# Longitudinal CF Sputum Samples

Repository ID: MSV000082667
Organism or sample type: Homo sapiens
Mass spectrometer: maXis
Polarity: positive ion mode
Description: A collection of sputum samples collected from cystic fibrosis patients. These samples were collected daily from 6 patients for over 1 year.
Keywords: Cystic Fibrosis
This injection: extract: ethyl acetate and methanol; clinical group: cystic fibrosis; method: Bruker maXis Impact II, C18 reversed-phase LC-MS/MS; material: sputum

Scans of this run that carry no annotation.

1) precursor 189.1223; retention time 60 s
86.0916 (999), 87.0945 (69), 132.0992 (409), 143.1159 (262)

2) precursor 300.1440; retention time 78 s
86.0914 (271), 88.0350 (62), 110.0673 (999), 112.0349 (139), 115.0462 (242), 131.0747 (62), 143.1158 (132), 156.0746 (815), 157.0589 (242), 157.0765 (143), 171.1107 (120), 209.1038 (158), 227.1139 (101), 240.1315 (62)

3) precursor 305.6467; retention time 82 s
70.0605 (192), 84.0396 (409), 102.0511 (207), 110.0679 (999), 120.0772 (121), 166.0559 (72), 176.0792 (107), 215.1407 (223), 221.1023 (300), 235.1163 (129), 239.1155 (100), 249.0980 (175), 250.0822 (74), 267.1090 (89)

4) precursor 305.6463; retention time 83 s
70.0600 (202), 84.0399 (475), 102.0512 (160), 110.0677 (999), 166.0592 (73), 167.0802 (76), 169.1328 (105), 176.0794 (147), 215.1400 (168), 221.1035 (457), 239.1146 (64), 249.0983 (153), 250.0824 (78), 267.1068 (156)

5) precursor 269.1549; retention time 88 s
84.0401 (79), 84.0755 (338), 91.0509 (236), 110.0660 (100), 112.0475 (294), 118.0630 (69), 119.0468 (277), 120.0773 (89), 129.0996 (790), 136.0729 (999), 137.0771 (106), 147.0417 (114), 239.1504 (142), 240.1344 (150)

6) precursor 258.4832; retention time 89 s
70.0600 (132), 72.0761 (111), 84.0399 (169), 84.0766 (513), 86.0910 (206), 104.0481 (153), 127.0476 (336), 129.0996 (999), 130.0837 (246), 132.1001 (99), 147.1112 (215), 210.0866 (114), 226.1554 (144), 246.1809 (107)

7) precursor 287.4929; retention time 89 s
70.0600 (790), 72.0768 (173), 84.0395 (216), 84.0761 (514), 86.0927 (163), 110.0665 (192), 127.0843 (146), 129.0996 (999), 136.0732 (208), 152.0543 (130), 157.1003 (182), 173.0917 (149), 240.1354 (183), 269.1270 (169)

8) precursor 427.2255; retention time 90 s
70.0598 (187), 84.0756 (208), 86.0919 (126), 102.0499 (159), 110.0673 (999), 129.0987 (253), 130.0825 (181), 136.0577 (139), 147.1102 (169), 223.1552 (546), 227.1028 (150), 251.1483 (480), 258.1421 (147), 352.2003 (283)

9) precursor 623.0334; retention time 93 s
240.1325 (299), 269.1170 (130), 351.9665 (180), 355.1620 (251), 393.9721 (290), 415.9787 (238), 442.1905 (171), 455.9799 (132), 476.0047 (164), 477.9926 (253), 540.0052 (999), 541.0030 (342), 558.0211 (357), 623.0385 (910)

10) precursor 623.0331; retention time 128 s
329.9562 (144), 352.9550 (149), 393.9540 (142), 455.9852 (253), 475.9984 (363), 476.9923 (147), 477.9886 (407), 540.0062 (999), 541.0072 (201), 558.0233 (241), 559.0351 (147), 623.0383 (947)

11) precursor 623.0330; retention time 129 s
393.9706 (107), 415.9772 (126), 455.9843 (205), 457.9822 (165), 475.9984 (177), 477.9948 (194), 540.0052 (999), 541.0157 (131), 558.0205 (440), 623.0344 (834)

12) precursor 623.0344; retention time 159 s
136.0520 (112), 216.0875 (133), 331.9514 (115), 393.9753 (119), 413.9786 (252), 475.9999 (236), 477.9875 (344), 494.0029 (137), 540.0063 (630), 541.0119 (163), 558.0185 (502), 623.0349 (999)

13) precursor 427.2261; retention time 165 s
81.0295 (90), 84.0762 (61), 102.0518 (59), 110.0691 (156), 112.0469 (177), 129.0989 (87), 136.0593 (999), 137.0630 (64), 152.0552 (139), 156.0735 (70), 199.1071 (60), 216.0882 (112), 223.1568 (60), 251.1470 (106)

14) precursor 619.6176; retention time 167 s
81.0286 (328), 110.0647 (129), 112.0459 (724), 129.0986 (140), 136.0585 (999), 137.0603 (157), 152.0548 (260), 216.0882 (688), 217.0890 (127), 393.9709 (232), 455.9884 (223), 477.9872 (320), 540.0062 (585), 558.0200 (343)

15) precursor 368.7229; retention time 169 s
70.0602 (276), 84.0762 (332), 110.0676 (186), 129.0986 (999), 131.0796 (133), 136.0742 (189), 141.1004 (157), 147.1104 (124), 223.1540 (92), 226.1538 (367), 227.1586 (101), 244.1656 (290), 254.1481 (89), 323.2095 (117)

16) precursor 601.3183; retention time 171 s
84.0758 (165), 86.0904 (144), 112.0464 (248), 129.0989 (408), 136.0589 (999), 152.0539 (311), 215.1416 (212), 216.0867 (235), 240.1355 (502), 351.1689 (297), 369.1775 (787), 454.2624 (219), 482.2630 (188), 601.3150 (313)

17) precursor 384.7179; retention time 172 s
70.0602 (380), 84.0394 (292), 84.0760 (299), 102.0513 (279), 129.0995 (264), 147.1107 (306), 155.0814 (449), 173.0892 (430), 183.1490 (519), 211.1452 (275), 226.1564 (159), 244.1661 (999), 325.1866 (174), 358.2112 (268)

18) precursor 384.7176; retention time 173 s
70.0599 (591), 84.0395 (211), 84.0761 (240), 102.0506 (364), 129.0997 (358), 147.1097 (208), 155.0797 (382), 173.0904 (333), 183.1479 (372), 211.1436 (257), 226.1542 (159), 244.1657 (999), 245.1681 (153), 358.2093 (178)

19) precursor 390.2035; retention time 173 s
70.0604 (118), 84.0766 (204), 86.0915 (270), 102.0511 (125), 110.0680 (999), 129.0993 (350), 130.0835 (232), 136.0734 (127), 141.1007 (120), 147.1095 (242), 231.0981 (116), 234.1436 (179), 321.1772 (178), 348.1671 (249)

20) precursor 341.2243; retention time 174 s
70.0615 (185), 84.0755 (310), 86.0894 (115), 110.0681 (999), 111.0708 (104), 113.0675 (160), 120.0762 (190), 129.0973 (115), 185.1278 (163), 207.1138 (160), 229.1473 (104), 236.1770 (104), 276.1648 (140), 280.1661 (202)

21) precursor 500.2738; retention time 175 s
84.0401 (102), 84.0756 (183), 86.0916 (123), 129.0992 (999), 197.1281 (225), 222.1219 (147), 240.1333 (563), 241.1363 (112), 243.1335 (321), 286.1391 (149), 351.1674 (205), 369.1778 (438), 387.1878 (102), 500.2705 (216)

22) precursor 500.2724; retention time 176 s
84.0752 (143), 110.0672 (150), 129.0988 (999), 159.0741 (176), 187.0701 (270), 197.1256 (158), 222.1204 (162), 240.1348 (491), 243.1339 (255), 244.0921 (174), 286.1401 (172), 351.1664 (178), 369.1766 (321), 500.2756 (139)

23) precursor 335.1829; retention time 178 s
72.0765 (148), 84.0761 (159), 102.0510 (163), 110.0664 (138), 120.0632 (142), 124.0832 (349), 209.1017 (139), 235.1183 (311), 253.1293 (114), 263.1133 (306), 264.0984 (174), 281.1256 (999), 282.1286 (208), 320.1361 (179)

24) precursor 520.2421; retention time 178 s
70.0609 (230), 84.0766 (320), 86.0923 (184), 110.0683 (235), 120.0779 (999), 129.0991 (605), 130.0836 (407), 147.1107 (593), 197.1260 (216), 217.1175 (354), 231.0970 (238), 243.1306 (268), 294.1805 (381), 520.2430 (465)

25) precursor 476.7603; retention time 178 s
84.0759 (446), 102.0503 (329), 110.0676 (999), 129.0994 (447), 147.1100 (270), 166.0602 (459), 199.1049 (274), 209.1387 (264), 223.1553 (307), 227.1015 (266), 237.1356 (482), 251.1498 (328), 258.1449 (332), 276.1555 (331)

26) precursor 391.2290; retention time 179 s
70.0600 (769), 72.0757 (818), 84.0761 (738), 86.0919 (999), 129.0997 (923), 130.0837 (270), 141.0994 (378), 147.1110 (410), 157.0943 (365), 169.0958 (234), 185.1633 (396), 216.0977 (251), 226.1187 (337), 244.1288 (246)

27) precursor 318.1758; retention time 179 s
70.0597 (204), 84.0408 (152), 84.0760 (329), 110.0672 (999), 129.0992 (365), 130.0829 (233), 147.1094 (163), 166.0601 (361), 209.1393 (208), 220.1076 (290), 223.1549 (197), 237.1342 (699), 251.1510 (291), 258.1427 (168)

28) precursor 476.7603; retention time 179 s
102.0522 (330), 110.0677 (999), 129.0993 (402), 147.1101 (230), 166.0576 (326), 199.1069 (255), 209.1363 (268), 220.1064 (278), 223.1535 (308), 227.1020 (277), 237.1345 (491), 258.1461 (315), 290.1647 (217), 352.1976 (232)

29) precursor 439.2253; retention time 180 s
70.0597 (246), 72.0757 (290), 110.0674 (999), 143.1152 (458), 171.1122 (122), 199.1064 (322), 215.1380 (637), 221.1036 (249), 227.1031 (308), 267.1093 (268), 354.1729 (259), 356.1458 (288), 396.1522 (223), 424.1466 (151)

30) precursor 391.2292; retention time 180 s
70.0606 (635), 72.0758 (699), 84.0760 (549), 86.0923 (763), 129.0994 (999), 130.0834 (296), 141.0995 (250), 147.1107 (266), 157.0952 (256), 185.1640 (297), 186.1246 (208), 216.0964 (243), 226.1176 (187), 244.1300 (238)

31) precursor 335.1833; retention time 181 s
70.0600 (160), 72.0759 (204), 102.0518 (204), 110.0684 (161), 120.0621 (187), 124.0844 (311), 136.0739 (192), 170.0913 (187), 188.0703 (336), 235.1180 (256), 253.1258 (188), 263.1139 (333), 281.1260 (999), 320.1341 (185)

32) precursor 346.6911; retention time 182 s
70.0605 (322), 72.0762 (145), 84.0762 (152), 86.0928 (120), 116.0680 (107), 120.0765 (133), 129.0999 (366), 136.0730 (445), 155.0815 (119), 185.1033 (107), 228.1334 (202), 261.1266 (207), 303.1440 (999), 320.1711 (224)

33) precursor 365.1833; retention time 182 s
70.0603 (325), 84.0761 (129), 86.0918 (397), 91.0508 (151), 110.0679 (286), 119.0469 (208), 120.0775 (275), 124.0841 (655), 129.0990 (464), 130.0831 (128), 136.0731 (999), 227.1135 (434), 264.0988 (136), 356.1563 (146)

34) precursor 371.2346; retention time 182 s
70.0605 (110), 72.0767 (82), 84.0428 (83), 84.0757 (384), 86.0922 (123), 102.0505 (93), 110.0683 (223), 120.0774 (166), 127.0804 (96), 129.0995 (999), 147.1088 (115), 240.1340 (170), 258.1447 (192), 371.2312 (120)

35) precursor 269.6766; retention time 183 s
70.0591 (121), 83.0547 (57), 84.0755 (110), 86.0919 (203), 110.0672 (999), 111.0723 (106), 112.0836 (186), 120.0773 (75), 123.0495 (85), 129.1004 (77), 136.0736 (68), 155.0870 (60), 213.1331 (141), 225.1676 (154)

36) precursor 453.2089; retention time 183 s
70.0603 (185), 84.0765 (200), 86.0915 (139), 110.0672 (213), 120.0774 (999), 129.0984 (280), 155.1159 (138), 177.1009 (806), 205.0955 (127), 255.1424 (343), 272.1683 (128), 288.0853 (157), 343.1742 (161), 343.2115 (169)

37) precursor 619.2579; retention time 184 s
84.0404 (429), 102.0500 (607), 113.0673 (387), 184.0703 (350), 185.0518 (353), 202.0835 (447), 217.0829 (473), 230.0762 (931), 231.0965 (337), 243.1318 (539), 244.1265 (340), 359.1184 (452), 475.9929 (330), 540.0068 (999)

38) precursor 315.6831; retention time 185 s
70.0601 (228), 84.0761 (380), 86.0922 (999), 110.0667 (177), 112.0810 (219), 115.0831 (181), 120.0772 (161), 129.0992 (225), 183.1222 (124), 185.1000 (175), 211.1477 (128), 253.1643 (441), 254.1663 (208), 313.2347 (299)

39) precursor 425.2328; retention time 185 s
70.0596 (414), 84.0394 (311), 84.0776 (320), 102.0501 (430), 110.0680 (187), 120.0784 (420), 129.0996 (399), 136.0720 (491), 147.1109 (378), 155.0789 (202), 217.0815 (525), 226.1550 (227), 237.1221 (473), 244.1654 (999)

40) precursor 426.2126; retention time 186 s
70.0611 (257), 84.0392 (348), 84.0764 (325), 86.0922 (556), 102.0497 (431), 129.0997 (443), 136.0721 (443), 147.1114 (332), 181.0585 (304), 217.0814 (462), 237.1230 (634), 238.1252 (184), 244.1650 (999), 265.1176 (213)

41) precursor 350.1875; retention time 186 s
70.0602 (112), 74.0554 (112), 84.0760 (147), 86.0915 (413), 110.0676 (748), 120.0771 (259), 129.0995 (137), 136.0726 (101), 156.0749 (999), 187.1432 (386), 189.0879 (167), 203.1006 (230), 217.0802 (79), 269.1621 (99)

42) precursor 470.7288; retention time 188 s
70.0600 (999), 84.0398 (525), 84.0763 (540), 86.0921 (717), 102.0503 (384), 110.0670 (453), 120.0779 (725), 129.0987 (709), 136.0736 (519), 155.0797 (239), 166.0842 (399), 173.0897 (227), 183.1117 (237), 229.1574 (294)

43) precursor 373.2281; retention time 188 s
84.0761 (514), 86.0920 (383), 88.0347 (121), 110.0683 (56), 129.0995 (999), 141.1016 (83), 156.0997 (156), 195.1111 (58), 201.1224 (517), 202.1257 (66), 222.1223 (59), 240.1348 (249), 243.1715 (61), 260.1958 (125)

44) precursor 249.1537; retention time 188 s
84.0383 (107), 84.0759 (999), 85.0368 (65), 85.0793 (61), 86.0922 (264), 88.0347 (86), 110.0209 (118), 111.0877 (61), 113.1027 (74), 129.0997 (710), 139.0844 (76), 141.1021 (66), 201.1225 (74), 240.1342 (215)

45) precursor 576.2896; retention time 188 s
84.0764 (148), 86.0927 (129), 110.0677 (999), 129.0997 (286), 130.0839 (139), 147.1111 (149), 213.0856 (108), 234.1444 (221), 320.1735 (181), 321.1772 (208), 348.1681 (500), 349.1697 (109), 371.1588 (206), 576.2885 (260)

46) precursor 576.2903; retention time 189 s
70.0598 (136), 86.0919 (180), 110.0677 (999), 129.0990 (239), 130.0830 (159), 147.1114 (190), 213.0874 (122), 229.1545 (125), 234.1450 (187), 320.1723 (205), 321.1772 (183), 348.1693 (470), 371.1577 (182), 576.2863 (158)

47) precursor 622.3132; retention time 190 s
70.0606 (143), 129.0992 (106), 187.1077 (233), 201.1263 (98), 203.1024 (999), 204.1014 (147), 215.0990 (86), 215.1402 (88), 230.1149 (164), 231.0972 (258), 477.9898 (98), 540.0066 (227), 558.0183 (96), 601.2950 (93)

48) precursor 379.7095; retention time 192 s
70.0597 (175), 72.0757 (189), 84.0754 (165), 86.0922 (219), 120.0780 (98), 129.0999 (162), 136.0732 (999), 137.0751 (100), 147.1106 (275), 159.1108 (499), 215.1392 (333), 235.1435 (203), 263.1397 (82), 310.1759 (221)

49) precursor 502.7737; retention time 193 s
84.0399 (580), 86.0924 (859), 101.0673 (739), 118.0826 (417), 129.1004 (476), 155.0802 (473), 157.1319 (999), 182.0920 (320), 185.1279 (307), 185.1633 (310), 187.1065 (930), 299.1706 (562), 313.1855 (330), 474.2316 (355)

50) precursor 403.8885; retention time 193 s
70.0602 (396), 84.0766 (422), 86.0926 (214), 102.0504 (227), 110.0678 (906), 129.0993 (829), 166.0588 (738), 220.1090 (387), 223.1534 (207), 237.1355 (999), 240.1330 (200), 251.1507 (264), 350.2195 (315), 352.1997 (176)

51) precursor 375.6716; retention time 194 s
84.0758 (320), 86.0925 (160), 88.0349 (223), 104.0485 (168), 120.0766 (135), 129.0994 (999), 130.1011 (129), 143.0423 (98), 171.0770 (69), 185.0547 (329), 203.0635 (122), 219.0830 (86), 240.1343 (255), 260.1988 (109)

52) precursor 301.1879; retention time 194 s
70.0610 (155), 84.0398 (242), 84.0752 (155), 86.0919 (999), 110.0668 (207), 129.1010 (308), 130.0840 (163), 132.0990 (165), 143.1145 (525), 147.1109 (231), 173.1286 (350), 189.1193 (154), 197.1270 (171), 253.1657 (171)

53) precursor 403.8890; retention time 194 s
70.0603 (324), 72.0751 (280), 84.0760 (521), 86.0913 (204), 102.0508 (182), 110.0672 (829), 129.0992 (828), 166.0594 (527), 209.1396 (254), 220.1058 (270), 237.1336 (999), 240.1363 (201), 251.1499 (262), 350.2190 (263)

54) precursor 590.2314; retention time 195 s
70.0596 (112), 86.0922 (730), 88.0350 (488), 130.0469 (333), 158.0425 (927), 185.0545 (195), 201.1221 (257), 203.0642 (356), 231.0606 (528), 273.0726 (999), 324.0859 (185), 342.0927 (154), 360.1063 (131), 388.0987 (272)

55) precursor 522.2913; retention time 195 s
70.0602 (451), 72.0759 (248), 86.0918 (614), 120.0779 (266), 129.1001 (820), 157.0942 (317), 185.1631 (999), 213.1579 (522), 226.1188 (217), 229.1536 (333), 244.1284 (298), 284.1237 (453), 371.1557 (275), 372.7001 (242)

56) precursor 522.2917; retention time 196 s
70.0592 (302), 72.0756 (295), 86.0922 (425), 120.0769 (202), 129.0989 (649), 141.1001 (220), 157.0941 (275), 185.0924 (267), 185.1637 (999), 213.1591 (417), 229.1538 (377), 244.1299 (211), 284.1252 (398), 291.1482 (218)

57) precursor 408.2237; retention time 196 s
84.0398 (370), 86.0917 (892), 110.0668 (373), 112.0828 (290), 129.1001 (353), 132.0993 (308), 136.0725 (250), 143.1143 (240), 201.1220 (978), 255.1095 (227), 272.1360 (373), 358.1828 (485), 369.1547 (249), 386.1797 (999)

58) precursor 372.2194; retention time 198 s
70.0604 (204), 84.0404 (212), 84.0761 (314), 86.0919 (682), 120.0786 (127), 129.0631 (178), 129.0997 (999), 130.1019 (119), 141.0981 (123), 173.1265 (718), 174.1309 (140), 186.1222 (183), 195.0761 (115), 229.1525 (542)

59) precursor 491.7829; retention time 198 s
86.0920 (976), 102.0506 (274), 147.1101 (278), 159.0753 (267), 183.1481 (422), 187.0695 (287), 187.1423 (479), 197.1275 (361), 203.1017 (415), 211.1420 (456), 231.0960 (463), 244.1650 (999), 325.1871 (618), 358.2103 (377)

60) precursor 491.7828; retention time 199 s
70.0604 (261), 86.0915 (999), 102.0507 (198), 147.1112 (200), 183.1480 (300), 187.1433 (223), 197.1273 (205), 203.1025 (270), 211.1437 (249), 231.0982 (216), 244.1642 (779), 291.1452 (217), 325.1883 (364), 358.2083 (196)

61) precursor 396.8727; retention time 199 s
84.0405 (62), 84.0761 (131), 86.0915 (114), 103.0503 (140), 110.0672 (360), 120.0774 (999), 121.0803 (106), 129.0989 (103), 130.0821 (120), 147.1099 (111), 195.0869 (112), 201.1230 (269), 225.0988 (98), 282.1187 (73)

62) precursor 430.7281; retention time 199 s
70.0603 (82), 84.0771 (104), 86.0921 (407), 110.0702 (88), 120.0761 (170), 129.1005 (127), 141.1004 (130), 156.1008 (155), 201.1224 (999), 202.1266 (105), 229.1179 (107), 312.1290 (122), 383.1683 (134), 400.1964 (93)

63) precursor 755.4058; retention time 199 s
200.1017 (246), 214.1186 (209), 230.1130 (999), 297.1563 (185), 314.1485 (233), 325.1510 (145), 343.1966 (277), 385.2198 (247), 396.1905 (139), 398.2402 (169), 413.2147 (243), 438.2326 (166), 498.3062 (212), 526.2955 (293)

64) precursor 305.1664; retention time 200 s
84.0763 (418), 86.0915 (340), 120.0773 (146), 128.1038 (66), 129.0994 (999), 130.1027 (64), 166.0851 (41), 173.1270 (363), 184.1063 (129), 209.0917 (168), 226.1183 (142), 244.1285 (85), 294.1808 (78)

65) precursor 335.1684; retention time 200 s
70.0602 (249), 84.0760 (262), 86.0918 (355), 110.0676 (304), 129.1002 (361), 130.0841 (339), 136.0732 (999), 146.0574 (345), 147.1108 (240), 169.1322 (297), 217.1351 (233), 239.1126 (540), 251.1026 (604), 322.1521 (309)

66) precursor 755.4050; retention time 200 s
86.0925 (162), 200.1024 (168), 214.1180 (217), 230.1138 (999), 297.1540 (150), 314.1475 (183), 325.1526 (194), 343.1967 (271), 385.2188 (358), 413.2159 (285), 481.2781 (195), 498.3058 (221), 526.3038 (193), 755.4026 (176)

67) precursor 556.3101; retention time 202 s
70.0598 (256), 72.0763 (256), 86.0912 (331), 127.0843 (122), 129.1025 (189), 132.0988 (138), 136.0750 (135), 186.1226 (294), 203.1221 (193), 212.1000 (188), 213.0884 (152), 214.1181 (405), 215.1408 (240), 230.1141 (999)

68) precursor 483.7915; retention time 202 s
84.0758 (143), 86.0919 (380), 110.0688 (100), 116.0679 (92), 129.0990 (683), 141.0974 (119), 169.0963 (173), 175.1173 (284), 230.1491 (136), 342.2166 (87), 439.2669 (139), 456.2942 (999), 457.2995 (221), 483.7929 (111)

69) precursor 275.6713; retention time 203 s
70.0604 (60), 83.0554 (42), 86.0922 (287), 95.0550 (42), 110.0674 (999), 138.0578 (43), 162.1014 (127), 166.0586 (258), 181.1064 (199), 207.1243 (216), 208.1276 (46), 209.1009 (203), 235.1203 (428), 236.1203 (83)

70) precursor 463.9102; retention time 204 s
70.0603 (321), 86.0924 (274), 102.0508 (144), 110.0676 (999), 112.0833 (173), 120.0783 (186), 136.0737 (170), 201.1225 (161), 215.1388 (516), 221.1023 (135), 227.1037 (180), 253.1650 (260), 356.1475 (136), 454.2425 (237)

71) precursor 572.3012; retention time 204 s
70.0599 (330), 84.0763 (275), 129.0993 (999), 183.1489 (238), 185.0910 (290), 203.1023 (868), 216.1329 (353), 230.1140 (240), 231.0973 (589), 240.1336 (280), 258.1451 (197), 313.1871 (359), 424.2243 (174), 442.2314 (400)

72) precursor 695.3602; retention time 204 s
84.0762 (152), 86.0915 (144), 102.0515 (134), 110.0675 (882), 169.0968 (197), 215.1386 (999), 216.0956 (155), 229.1566 (143), 244.0942 (124), 400.1120 (121), 481.2102 (118), 588.2971 (149), 683.3862 (225), 695.3633 (288)

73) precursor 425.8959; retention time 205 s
70.0600 (490), 72.0763 (147), 86.0920 (196), 110.0681 (999), 112.0840 (188), 129.0993 (152), 136.0724 (513), 191.1176 (177), 197.1289 (180), 215.1365 (305), 227.1015 (167), 353.2298 (146), 381.2260 (413), 399.2355 (368)

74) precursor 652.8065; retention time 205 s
84.0769 (278), 86.0900 (156), 129.0992 (999), 130.0837 (171), 147.1093 (248), 201.0880 (143), 203.1019 (130), 213.0856 (278), 226.1187 (474), 244.1316 (161), 258.1451 (245), 344.1266 (293), 415.1689 (147), 544.2111 (192)

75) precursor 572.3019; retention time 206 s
70.0601 (614), 84.0765 (250), 86.0917 (273), 101.0659 (280), 102.0500 (238), 129.0999 (999), 185.0904 (348), 203.1012 (611), 216.1335 (366), 230.1127 (209), 231.0958 (573), 240.1344 (200), 313.1909 (208), 442.2289 (257)

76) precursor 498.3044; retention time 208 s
70.0598 (87), 86.0924 (265), 110.0670 (118), 112.0825 (108), 136.0741 (78), 209.0886 (61), 240.1449 (154), 251.1143 (189), 268.1409 (289), 286.1518 (154), 336.1986 (79), 364.2011 (63), 399.2385 (399), 498.3064 (999)

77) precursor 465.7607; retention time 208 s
70.0595 (236), 84.0402 (176), 86.0920 (999), 102.0517 (139), 120.0793 (154), 129.0990 (393), 186.1228 (242), 201.1222 (160), 214.1180 (170), 215.1366 (354), 226.0809 (227), 243.1333 (157), 244.0939 (218), 247.0748 (142)

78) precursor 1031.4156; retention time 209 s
234.1065 (462), 245.0765 (570), 333.1761 (163), 340.1497 (298), 342.0923 (189), 360.1067 (637), 455.1787 (762), 456.1849 (192), 473.1892 (168), 584.2205 (562), 681.2386 (213), 699.2481 (999), 700.2447 (300), 798.3156 (346)

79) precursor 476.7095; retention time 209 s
70.0599 (140), 84.0770 (142), 86.0924 (390), 102.0520 (174), 118.0818 (237), 129.0992 (225), 136.0733 (146), 159.0890 (187), 170.0564 (278), 183.1076 (148), 201.1223 (999), 215.1382 (156), 229.1169 (398), 249.0960 (107)

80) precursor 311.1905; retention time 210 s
70.0597 (113), 86.0916 (625), 110.0677 (999), 111.0711 (88), 136.0836 (68), 138.0655 (53), 157.1310 (275), 162.1003 (155), 166.0591 (287), 181.1083 (197), 207.1233 (250), 209.1020 (231), 235.1189 (506), 306.1558 (58)

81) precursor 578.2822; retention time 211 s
70.0590 (132), 84.0403 (155), 86.0920 (162), 102.0506 (240), 120.0777 (374), 129.0988 (304), 166.0844 (159), 185.1631 (126), 201.1224 (385), 203.1018 (999), 229.1155 (170), 231.0974 (160), 277.1173 (116), 442.2302 (142)

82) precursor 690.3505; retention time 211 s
70.0604 (172), 150.0557 (155), 157.0956 (225), 157.1310 (316), 185.0899 (369), 185.1275 (574), 189.0860 (214), 251.1053 (437), 268.1299 (377), 286.1406 (189), 338.1387 (172), 435.1914 (999), 436.1935 (224), 506.2306 (160)

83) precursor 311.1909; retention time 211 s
70.0601 (125), 84.0756 (99), 86.0916 (432), 110.0674 (999), 129.0993 (315), 136.0735 (159), 157.1314 (285), 162.0995 (175), 166.0584 (332), 181.1076 (202), 207.1236 (274), 209.1016 (153), 235.1185 (619), 236.1208 (95)

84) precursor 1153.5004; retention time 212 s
294.1475 (202), 432.1362 (268), 644.2887 (263), 648.2172 (116), 731.3296 (124), 739.2928 (199), 776.2704 (128), 842.3476 (154), 860.3541 (237), 861.3557 (140), 941.3481 (201), 988.4230 (201), 989.4197 (133), 1153.4977 (999)

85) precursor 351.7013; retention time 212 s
72.0767 (204), 84.0770 (114), 86.0923 (172), 110.0669 (265), 129.1001 (460), 130.0633 (150), 132.0780 (310), 141.0993 (151), 159.0899 (615), 170.0578 (999), 186.1208 (207), 196.1071 (117), 253.1660 (116), 285.1916 (161)

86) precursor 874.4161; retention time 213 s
86.0921 (135), 171.0741 (61), 213.0857 (268), 284.1243 (264), 286.1396 (127), 304.1501 (59), 314.1362 (59), 355.1646 (116), 383.1945 (82), 401.2042 (999), 402.2077 (208), 456.2094 (132), 502.2541 (82), 874.4113 (63)

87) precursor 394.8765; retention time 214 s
84.0762 (285), 86.0918 (643), 110.0677 (999), 120.0772 (160), 129.0991 (216), 130.0838 (207), 143.1160 (207), 147.1112 (241), 157.0590 (338), 181.1082 (155), 209.1021 (345), 223.1554 (167), 251.1505 (188), 322.1895 (172)

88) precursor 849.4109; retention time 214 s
110.0682 (361), 213.0871 (167), 290.1723 (122), 314.1349 (118), 320.1729 (175), 348.1678 (776), 349.1709 (127), 484.2391 (93), 502.2516 (680), 503.2579 (151), 560.2471 (206), 639.3098 (100), 661.2953 (127), 849.4094 (999)

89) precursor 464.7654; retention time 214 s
84.0396 (304), 86.0918 (999), 101.0666 (192), 132.0995 (341), 143.1166 (414), 166.0850 (234), 185.1020 (143), 189.1221 (195), 253.1661 (428), 270.1951 (194), 292.6795 (206), 368.1977 (142), 385.2212 (317), 454.2419 (215)

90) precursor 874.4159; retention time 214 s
70.0607 (81), 187.0704 (83), 213.0869 (269), 284.1234 (241), 286.1404 (183), 355.1649 (153), 383.1936 (131), 401.2051 (999), 402.2092 (235), 456.2099 (121), 457.2145 (102), 502.2526 (175), 871.3939 (88), 874.4236 (94)

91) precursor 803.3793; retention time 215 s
167.0800 (314), 185.0904 (337), 224.1040 (302), 242.1143 (442), 245.0775 (470), 311.1362 (460), 329.1458 (303), 371.1200 (380), 415.2562 (999), 424.2199 (304), 472.2798 (336), 555.2056 (691), 573.2175 (371), 668.2859 (681)
